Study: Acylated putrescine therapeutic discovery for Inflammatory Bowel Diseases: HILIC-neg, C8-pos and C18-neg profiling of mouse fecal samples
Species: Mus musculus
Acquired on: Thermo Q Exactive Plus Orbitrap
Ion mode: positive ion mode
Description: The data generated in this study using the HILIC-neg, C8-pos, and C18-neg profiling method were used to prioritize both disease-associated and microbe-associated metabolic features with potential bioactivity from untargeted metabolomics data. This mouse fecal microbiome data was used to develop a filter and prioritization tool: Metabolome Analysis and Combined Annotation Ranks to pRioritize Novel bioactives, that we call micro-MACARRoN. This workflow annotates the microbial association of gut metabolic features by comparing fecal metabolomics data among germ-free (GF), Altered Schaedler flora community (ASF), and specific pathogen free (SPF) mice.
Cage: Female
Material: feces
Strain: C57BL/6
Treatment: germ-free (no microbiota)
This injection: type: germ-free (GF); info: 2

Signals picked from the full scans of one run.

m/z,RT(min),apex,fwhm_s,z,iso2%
708.602,5.90,9.9e5,3,-,-
391.360,5.90,7.3e5,3,-,-
386.315,5.90,4.6e5,3,-,-
547.396,5.90,7.4e5,2,-,-
404.344,5.90,6.2e5,4,-,-
802.579,5.91,1.1e6,6,-,-
770.575,5.91,4.3e5,3,-,-
725.610,5.91,1.0e6,6,-,-
576.411,5.91,8.6e5,1,-,-
384.347,5.91,6.1e5,9,-,-
785.668,5.91,6.0e5,4,-,-
665.499,5.91,5.9e5,5,-,-
760.646,5.91,4.1e5,2,-,-
601.103,5.92,5.9e5,3,-,-
503.035,5.92,4.3e5,3,-,-
630.453,5.92,4.1e5,3,-,-
385.331,5.92,3.5e5,2,-,-
457.283,5.92,3.0e5,4,-,-
724.024,5.92,2.7e5,4,-,-
384.315,5.93,5.7e5,3,-,-
626.096,5.93,4.4e5,2,-,-
807.592,5.93,3.8e5,3,-,-
768.051,5.93,4.0e5,5,-,-
472.248,5.93,3.9e5,3,-,-
626.764,5.93,3.5e5,3,-,-
611.754,5.93,2.5e5,3,-,-
742.521,5.94,3.4e5,3,-,-
869.562,5.94,2.7e5,2,-,-
446.345,5.94,2.3e5,3,-,-
507.351,5.94,6.8e5,5,-,-
714.605,5.94,4.3e5,3,1,-
615.778,5.94,4.2e5,3,-,-
444.271,5.94,3.6e5,2,-,-
517.272,5.94,3.2e5,4,-,-
874.642,5.94,2.6e5,2,-,-
542.737,5.94,2.5e5,2,-,-
745.535,5.95,4.0e5,4,-,-
363.253,5.95,3.9e5,35,-,-
522.362,5.95,3.9e5,4,-,-
611.420,5.95,2.4e5,3,-,-
513.303,5.95,1.3e6,5,1,-
425.304,5.95,1.1e6,6,1,-
586.428,5.95,6.1e5,3,-,-
764.605,5.95,6.0e5,4,-,-
741.516,5.95,5.9e5,4,-,-
512.306,5.95,5.2e5,3,-,-
756.653,5.95,4.9e5,5,-,-
518.045,5.95,4.2e5,3,-,-
579.243,5.95,4.1e5,3,-,-
499.287,5.95,3.4e5,4,-,-
532.720,5.95,3.4e5,3,3,-
571.753,5.95,3.0e5,6,3,-
459.293,5.95,2.5e5,2,-,-
239.237,5.95,2.5e5,8,-,-
595.417,5.95,2.3e5,3,-,-
595.741,5.95,3.2e5,3,1,-
357.300,5.95,2.3e5,5,-,-
511.256,5.96,6.7e5,6,-,-
586.762,5.96,5.2e5,4,-,-
746.037,5.96,3.6e5,3,-,-
616.113,5.96,2.9e5,2,-,-
421.309,5.97,6.8e5,7,-,-
594.412,5.97,5.3e5,3,-,-
719.560,5.97,3.8e5,3,-,-
601.438,5.97,2.9e5,3,-,-
243.195,5.97,2.3e5,6,-,-
406.297,5.97,4.8e5,7,-,-
712.578,5.97,3.2e5,6,-,-
639.786,5.97,2.3e5,3,-,-
711.574,5.99,7.7e5,6,-,-
557.077,5.99,3.3e5,5,-,-
616.761,5.99,2.4e5,5,-,-
503.370,5.99,2.3e5,3,-,-
601.417,5.99,2.3e5,4,-,-
664.585,6.00,2.4e5,6,1,-
625.445,6.01,2.6e5,8,3,-
640.120,6.01,2.3e5,5,3,-
407.313,6.02,3.5e5,4,-,-
610.436,6.03,3.2e5,7,-,-
625.110,6.04,3.6e5,6,1,-
449.337,6.04,1.2e6,4,1,5
626.349,6.04,3.8e5,4,1,-
616.092,6.04,3.6e5,6,3,-
664.813,6.04,2.5e5,5,-,-
279.159,6.05,8.5e5,4,1,-
422.326,6.05,5.2e5,4,1,-
803.543,6.05,4.1e5,3,1,22
610.770,6.05,3.4e5,6,-,-
798.587,6.05,3.2e5,3,1,-
596.094,6.05,4.1e5,5,3,-
429.240,6.05,3.3e5,4,1,-
581.753,6.05,2.9e5,6,-,-
664.478,6.06,2.8e5,5,-,-
631.102,6.06,2.4e5,8,-,-
566.409,6.06,4.7e5,7,-,-
358.308,6.07,1.3e6,4,-,-
595.760,6.07,4.3e5,8,-,-
486.431,6.07,3.3e5,5,1,-
635.127,6.08,3.7e5,7,3,-
630.767,6.08,2.6e5,6,-,-
552.403,6.08,8.4e5,5,1,-
566.743,6.08,4.5e5,6,3,-
484.472,6.08,3.2e5,4,1,-
649.802,6.08,2.9e5,6,3,-
581.084,6.09,4.5e5,6,3,-
551.734,6.10,3.8e5,7,3,-
537.393,6.10,3.6e5,6,-,-
620.452,6.10,3.6e5,7,1,-
621.121,6.10,2.3e5,5,-,-
694.521,6.11,4.7e5,8,-,-
250.178,6.11,4.6e5,19,-,-
537.058,6.11,3.3e5,8,-,-
796.570,6.11,2.4e5,9,2,-
626.463,6.11,6.0e5,4,1,-
620.786,6.12,4.0e5,6,-,-
605.777,6.12,3.9e5,6,-,-
427.357,6.12,3.0e5,6,-,-
406.329,6.12,2.8e5,18,-,-
519.359,6.12,2.4e5,16,-,-
566.349,6.12,2.3e5,17,-,-
695.022,6.13,3.8e5,9,2,-
522.383,6.13,2.3e5,9,3,-
583.397,6.13,5.3e5,4,1,-
606.111,6.13,3.2e5,8,-,-
591.435,6.13,3.2e5,7,-,-
578.442,6.13,2.6e5,6,-,-
388.342,6.14,5.3e5,4,1,-
393.298,6.15,9.3e5,4,1,-
591.101,6.15,2.9e5,6,1,-
436.340,6.15,2.8e5,5,-,-
429.373,6.16,5.7e5,5,1,-
576.426,6.16,2.6e5,7,3,-
635.774,6.18,2.6e5,6,-,-
324.326,6.19,2.8e5,5,1,-
561.750,6.19,2.3e5,7,3,-
644.458,6.20,2.6e5,7,3,-
463.318,6.20,1.0e6,4,1,5
423.326,6.21,1.3e6,4,1,-
373.331,6.21,6.6e5,4,1,-
390.358,6.21,5.1e5,4,1,-
441.336,6.21,3.9e5,4,1,-
578.418,6.21,2.5e5,4,1,-
415.357,6.21,1.4e6,4,-,-
395.313,6.21,1.2e6,4,1,-
511.283,6.21,9.2e5,5,1,-
437.339,6.21,5.6e5,5,1,-
579.270,6.22,2.6e5,5,-,-
615.107,6.23,4.0e5,7,3,-
629.783,6.23,3.1e5,7,3,-
600.431,6.23,4.4e5,8,-,-
698.835,6.23,2.2e5,5,-,-
683.825,6.23,2.8e5,6,3,-
600.766,6.24,4.1e5,7,3,-
669.150,6.24,3.0e5,7,3,-
615.776,6.24,2.4e5,7,-,-
585.756,6.27,4.2e5,8,3,-
449.324,6.27,3.4e5,4,-,-
418.376,6.27,3.0e5,4,1,-
654.474,6.28,3.6e5,8,3,-
417.373,6.28,1.0e6,4,-,-
439.355,6.28,6.6e5,3,1,-
399.362,6.28,4.4e5,4,1,-
571.081,6.28,3.9e5,7,-,-
571.750,6.28,2.2e5,9,-,-
266.173,6.29,7.8e5,7,-,-
309.279,6.29,5.0e5,3,1,-
326.305,6.29,4.8e5,3,1,-
639.799,6.29,4.4e5,6,3,-
444.368,6.29,3.6e5,3,1,-
434.399,6.29,3.4e5,4,1,-
436.340,6.29,3.3e5,5,-,-
379.262,6.29,2.9e5,5,1,15
586.425,6.29,2.5e5,6,1,-
374.307,6.29,2.5e5,8,-,-
256.227,6.30,8.2e5,5,1,-
571.416,6.30,3.2e5,7,-,-
369.231,6.30,2.6e5,5,1,-
306.277,6.30,1.2e6,24,1,-
556.405,6.30,3.9e5,7,3,-
391.213,6.30,3.7e5,4,1,-
270.243,6.30,2.5e5,5,-,-
640.468,6.30,2.4e5,7,-,-
432.384,6.30,2.3e5,7,1,-
723.542,6.31,6.2e5,9,2,-
278.245,6.31,4.8e5,23,-,-
625.124,6.31,3.7e5,8,3,-
607.497,6.31,3.5e5,3,1,-
610.448,6.31,3.4e5,8,-,-
329.243,6.31,3.0e5,3,1,-
323.226,6.31,3.0e5,4,-,-
238.067,6.32,4.4e5,27,-,-
610.782,6.32,3.8e5,6,3,-
413.341,6.32,3.4e5,4,1,-
724.545,6.32,2.6e5,9,-,-
541.730,6.33,2.6e5,7,3,-
497.377,6.33,2.5e5,34,-,-
625.792,6.33,2.5e5,6,-,-
360.347,6.34,2.3e5,4,1,-
362.363,6.35,1.3e6,4,1,-
343.321,6.35,6.0e5,4,1,-
581.431,6.35,3.0e5,7,-,-
444.381,6.35,7.5e5,11,1,-
663.805,6.35,2.9e5,6,3,-
580.400,6.36,3.4e5,4,1,-
596.107,6.36,3.2e5,7,3,-
581.097,6.36,2.9e5,9,1,-
488.446,6.36,1.4e6,4,1,7
632.395,6.36,3.2e5,5,1,-
595.773,6.37,3.2e5,7,-,-
334.308,6.38,7.2e5,5,1,-
703.507,6.38,3.4e5,7,1,-
411.362,6.38,2.5e5,4,-,-
634.454,6.39,3.9e5,7,3,-
566.422,6.39,3.0e5,7,-,-
649.129,6.40,3.6e5,7,3,-
415.357,6.40,4.5e5,5,1,-
566.756,6.41,2.6e5,7,-,-
703.172,6.41,2.5e5,7,1,-
688.832,6.41,3.4e5,8,-,-
620.448,6.41,2.6e5,8,-,-
551.746,6.42,2.5e5,7,3,-
674.156,6.43,3.8e5,6,-,-
584.422,6.43,2.2e5,5,-,-
585.431,6.43,3.4e5,4,-,-
688.497,6.43,3.1e5,9,1,-
605.103,6.44,4.1e5,7,-,-
449.154,6.44,5.5e5,28,-,-
673.821,6.44,4.3e5,6,-,-
619.778,6.44,3.7e5,7,3,-
674.491,6.44,2.5e5,8,-,-
689.166,6.44,2.3e5,6,3,-
810.495,6.45,3.7e5,4,1,19
452.358,6.45,7.2e5,4,-,-
425.341,6.45,5.1e5,5,1,-
664.437,6.45,5.1e5,3,-,-
537.071,6.45,2.5e5,7,3,-
659.146,6.46,3.9e5,7,3,-
431.378,6.46,3.0e5,3,-,-
495.364,6.47,3.1e5,4,-,-
665.440,6.47,2.7e5,4,-,-
879.720,6.47,2.8e5,2,1,-
605.437,6.48,4.5e5,8,3,-
590.762,6.48,4.2e5,6,-,-
934.747,6.48,3.9e5,3,1,-
494.360,6.48,9.9e5,4,-,-
788.689,6.48,9.5e5,3,1,21
575.752,6.48,4.3e5,7,3,-
393.333,6.48,2.4e5,4,-,-
629.795,6.48,5.6e5,5,-,-
507.720,6.48,4.3e5,6,-,-
561.077,6.48,3.2e5,4,3,-
753.565,6.48,3.2e5,10,2,-
436.415,6.48,2.5e5,4,-,-
590.427,6.49,5.7e5,7,1,-
644.805,6.49,5.5e5,5,3,-
723.660,6.49,3.3e5,5,1,-
718.631,6.49,2.9e5,5,1,-
775.077,6.49,2.4e5,8,-,-
591.097,6.49,2.3e5,6,3,-
766.706,6.49,2.6e5,3,1,-
397.379,6.49,2.3e5,4,-,-
573.406,6.50,1.3e6,5,1,11
496.376,6.50,5.6e5,4,-,-
398.374,6.50,2.5e5,3,-,-
690.601,6.50,2.3e5,6,1,-
723.600,6.50,1.1e6,3,1,16
376.298,6.50,8.1e5,4,1,-
752.563,6.50,7.7e5,9,2,-
621.629,6.50,5.7e5,5,1,-
774.575,6.50,3.7e5,6,1,-
593.598,6.50,2.7e5,5,1,-
644.470,6.51,4.9e5,7,-,-
698.162,6.51,2.8e5,5,-,-
446.399,6.51,1.0e6,6,1,-
759.672,6.51,5.5e5,4,1,17
630.464,6.51,3.1e5,8,-,-
303.304,6.51,3.0e5,3,-,-
396.395,6.52,8.5e5,5,1,-
615.119,6.52,4.3e5,7,-,-
341.351,6.52,3.9e5,5,-,-
508.054,6.52,3.4e5,8,-,-
568.661,6.52,2.6e5,6,-,-
778.632,6.52,2.4e5,9,1,-
724.684,6.52,4.8e5,3,1,19
752.205,6.52,2.7e5,5,-,-
697.829,6.52,2.5e5,5,-,-
448.415,6.53,7.7e5,4,1,-
630.129,6.53,5.4e5,7,-,-
683.153,6.53,3.4e5,7,3,-
579.668,6.53,2.8e5,5,2,-
869.636,6.53,2.4e5,4,2,-
435.325,6.54,8.8e5,4,-,-
413.378,6.54,8.4e5,4,1,-
453.370,6.54,4.0e5,6,-,-
477.316,6.54,3.5e5,4,1,-
803.654,6.54,3.3e5,3,1,-
546.399,6.54,2.9e5,10,-,-
767.637,6.54,2.7e5,4,-,-
586.435,6.54,2.7e5,11,-,-
313.310,6.54,2.6e5,3,-,-
891.649,6.54,2.5e5,4,1,-
471.299,6.54,2.5e5,3,1,-
444.385,6.54,1.0e6,4,1,-
425.303,6.54,6.9e5,4,-,-
615.455,6.54,5.5e5,8,-,-
586.103,6.54,5.2e5,5,-,-
600.779,6.54,4.4e5,6,3,-
443.389,6.54,4.4e5,5,-,-
449.340,6.54,3.5e5,8,1,-
668.476,6.54,3.4e5,5,-,-
723.187,6.54,2.9e5,2,-,-
557.906,6.54,2.8e5,3,-,-
615.788,6.54,2.7e5,7,3,-
737.193,6.54,2.7e5,6,3,-
669.146,6.54,2.6e5,8,-,-
568.912,6.54,2.6e5,2,-,-
277.289,6.54,2.4e5,2,-,-
434.329,6.54,2.4e5,4,-,-
295.300,6.55,7.5e5,4,1,-
418.389,6.55,3.4e5,4,1,-
557.655,6.55,2.4e5,6,-,-
712.413,6.56,4.4e5,4,-,-
535.642,6.56,3.5e5,4,-,-
797.675,6.56,2.4e5,3,-,-
722.520,6.56,3.3e5,8,3,-
623.418,6.56,3.3e5,5,-,-
654.135,6.56,4.0e5,7,3,-
668.811,6.56,3.9e5,3,-,-
557.404,6.56,2.4e5,2,-,-
923.750,6.56,2.3e5,4,-,-
971.752,6.57,6.9e5,3,1,26
639.125,6.57,5.0e5,5,-,-
585.769,6.57,4.5e5,6,1,-
600.445,6.57,4.4e5,9,-,-
708.513,6.57,3.0e5,6,-,-
409.307,6.57,2.4e5,4,-,-
827.637,6.57,2.3e5,5,1,-
571.427,6.57,3.7e5,7,-,-
653.801,6.58,4.3e5,6,-,-
340.321,6.59,8.9e5,4,1,-
708.179,6.59,4.0e5,7,-,-
571.094,6.59,3.9e5,7,-,-
281.247,6.59,3.8e5,4,1,-
922.747,6.59,3.8e5,5,-,-
263.237,6.59,3.3e5,4,1,-
625.119,6.59,3.0e5,5,-,-
323.294,6.60,9.7e5,4,1,-
798.495,6.60,6.9e5,5,-,-
556.418,6.60,3.2e5,7,1,-
653.400,6.60,2.8e5,4,1,-
571.762,6.60,2.3e5,6,-,-
384.371,6.60,1.4e6,5,1,-
693.169,6.60,4.3e5,6,-,-
624.784,6.60,3.7e5,8,-,-
707.844,6.60,3.3e5,7,-,-
546.649,6.60,3.0e5,6,-,-
826.111,6.60,2.6e5,7,-,-
524.636,6.60,2.5e5,5,-,-
345.276,6.60,2.4e5,4,1,-
427.357,6.61,1.2e6,5,1,-
639.460,6.61,3.9e5,7,3,-
556.752,6.61,3.5e5,5,3,-
799.498,6.61,3.0e5,5,1,-
601.387,6.61,2.4e5,5,1,-
477.369,6.61,4.0e5,9,1,-
693.837,6.61,2.8e5,6,-,-
693.504,6.62,5.8e5,6,-,-
678.828,6.62,5.4e5,8,-,-
421.322,6.62,4.5e5,9,-,-
428.352,6.62,3.0e5,4,-,-
412.329,6.62,2.7e5,4,-,-
471.381,6.62,2.5e5,5,1,-
432.300,6.62,4.5e5,5,-,-
847.622,6.63,2.4e5,8,2,-
410.317,6.63,8.9e5,5,-,-
395.367,6.63,8.7e5,4,1,-
411.325,6.63,8.2e5,4,-,-
609.775,6.63,3.4e5,6,3,-
804.098,6.63,3.3e5,8,1,-
825.610,6.63,2.9e5,7,-,-
409.312,6.64,8.3e5,12,-,-
433.307,6.64,3.2e5,5,1,-
678.493,6.64,4.3e5,7,-,-
679.162,6.64,2.9e5,8,-,-
803.596,6.64,3.2e5,8,1,-
810.495,6.64,3.1e5,4,-,-
782.085,6.65,7.5e5,10,-,-
663.818,6.65,5.4e5,7,3,-
541.743,6.65,2.9e5,10,3,-
605.185,6.66,2.6e5,5,-,-
781.583,6.68,9.2e5,9,-,-
649.477,6.68,5.5e5,8,3,-
451.354,6.68,5.4e5,6,1,-
595.100,6.68,3.9e5,8,3,-
580.759,6.68,2.6e5,7,-,-
594.179,6.68,2.3e5,6,-,-
527.067,6.68,6.0e5,10,3,-
584.422,6.68,4.9e5,5,-,-
702.835,6.68,2.2e5,7,-,-
572.166,6.68,2.4e5,7,-,-
